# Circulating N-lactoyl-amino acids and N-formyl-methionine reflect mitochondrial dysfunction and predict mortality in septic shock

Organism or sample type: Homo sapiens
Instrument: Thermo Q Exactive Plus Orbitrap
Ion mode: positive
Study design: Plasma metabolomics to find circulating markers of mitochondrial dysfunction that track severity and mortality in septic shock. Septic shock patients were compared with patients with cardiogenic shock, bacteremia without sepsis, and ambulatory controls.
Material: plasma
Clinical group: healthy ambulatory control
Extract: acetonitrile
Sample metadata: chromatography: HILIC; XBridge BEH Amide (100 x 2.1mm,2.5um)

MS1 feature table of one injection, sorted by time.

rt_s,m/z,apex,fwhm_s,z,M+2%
195,332.243,7.7e5,12,1,-
195,114.733,4.1e5,9,-,-
195,86.071,3.8e5,11,-,-
195,371.167,3.2e5,9,-,-
195,258.108,2.0e5,8,-,-
195,226.082,1.7e5,14,-,-
195,86.070,1.3e5,11,-,-
196,339.141,4.3e5,9,-,-
196,113.404,4.0e5,9,-,-
196,155.093,1.7e5,8,-,-
196,71.048,1.0e5,12,-,-
196,87.055,7.4e4,20,-,-
199,114.074,9.1e5,11,-,-
199,279.131,1.3e5,8,-,-
199,79.228,1.0e5,7,-,-
199,72.044,7.0e4,6,-,-
199,230.140,6.9e4,87,-,-
200,111.055,2.0e5,65,-,-
200,284.185,1.7e5,11,-,-
200,79.006,8.2e4,5,-,-
200,102.066,6.6e4,9,-,-
201,272.186,1.3e5,9,-,-
202,115.050,6.4e5,5,-,-
202,124.087,3.6e5,101,-,-
202,122.096,9.7e4,11,-,-
202,520.339,4.9e4,6,-,-
202,93.021,4.7e4,18,-,-
202,782.568,4.6e4,11,-,-
202,787.603,4.1e4,9,-,-
202,290.106,4.0e4,15,-,-
202,784.583,3.6e4,6,-,-
204,240.071,1.5e5,23,-,-
204,79.228,1.3e5,5,-,-
204,216.160,7.2e4,4,-,-
204,180.088,7.0e4,7,-,-
204,313.983,5.7e4,18,-,-
204,243.127,5.6e4,10,-,-
204,198.862,2.8e4,15,-,-
205,247.092,8.7e5,9,1,-
205,223.096,2.8e5,10,1,-
205,312.130,2.0e5,10,-,-
205,181.086,1.9e5,10,-,-
205,402.285,1.4e5,10,1,-
205,97.028,4.4e4,9,-,-
206,142.086,4.9e5,10,-,-
206,114.128,4.6e5,10,1,-
206,585.271,1.3e5,9,1,-
206,229.082,1.2e5,8,-,-
206,115.039,6.3e4,13,-,-
206,211.071,4.9e4,8,-,-
206,116.053,3.8e4,5,-,-
206,155.081,3.7e4,26,-,-
206,248.128,3.4e4,6,-,-
206,292.154,2.7e4,6,-,-
207,100.112,8.1e5,5,-,-
207,139.050,1.3e5,13,-,-
207,257.149,1.3e5,11,-,-
207,181.061,1.1e5,11,-,-
207,159.051,6.8e4,9,-,-
207,152.057,4.7e4,6,-,-
207,254.118,4.5e4,9,-,-
207,83.086,4.3e4,5,-,-
207,251.103,3.9e4,8,-,-
207,122.024,3.2e4,8,-,-
207,189.058,3.0e4,26,-,-
209,271.092,8.9e5,10,1,-
209,125.164,4.8e5,5,-,-
209,179.147,1.5e5,5,-,-
209,318.227,4.1e4,8,-,-
210,120.011,1.1e5,29,-,-
210,665.245,1.1e5,6,1,-
210,78.784,7.1e4,15,-,-
210,259.093,5.8e4,9,-,-
210,164.057,4.3e4,9,-,-
210,200.092,4.3e4,10,-,-
210,127.073,4.2e4,9,-,-
211,332.243,1.1e5,14,1,-
211,143.082,6.0e4,14,-,-
211,171.088,3.6e4,10,-,-
211,151.087,2.9e4,6,-,-
211,164.092,2.8e4,11,-,-
212,603.293,3.3e5,5,1,-
212,416.316,2.8e5,9,1,-
212,126.066,2.7e5,6,-,-
212,621.303,2.2e5,5,1,-
212,102.128,1.7e5,6,-,-
212,638.330,9.2e4,5,-,-
212,133.032,8.4e4,9,-,-
212,581.308,8.2e4,5,-,-
212,79.672,8.2e4,14,-,-
212,361.274,6.1e4,9,-,-
212,599.319,5.9e4,8,-,-
212,377.145,5.3e4,10,-,-
212,87.092,4.7e4,13,-,-
212,285.027,4.7e4,8,-,-
212,583.324,4.4e4,9,-,-
212,98.984,3.4e4,6,-,-
212,200.128,2.9e4,25,-,-
212,715.564,2.7e4,10,-,-
214,163.042,3.7e5,9,1,-
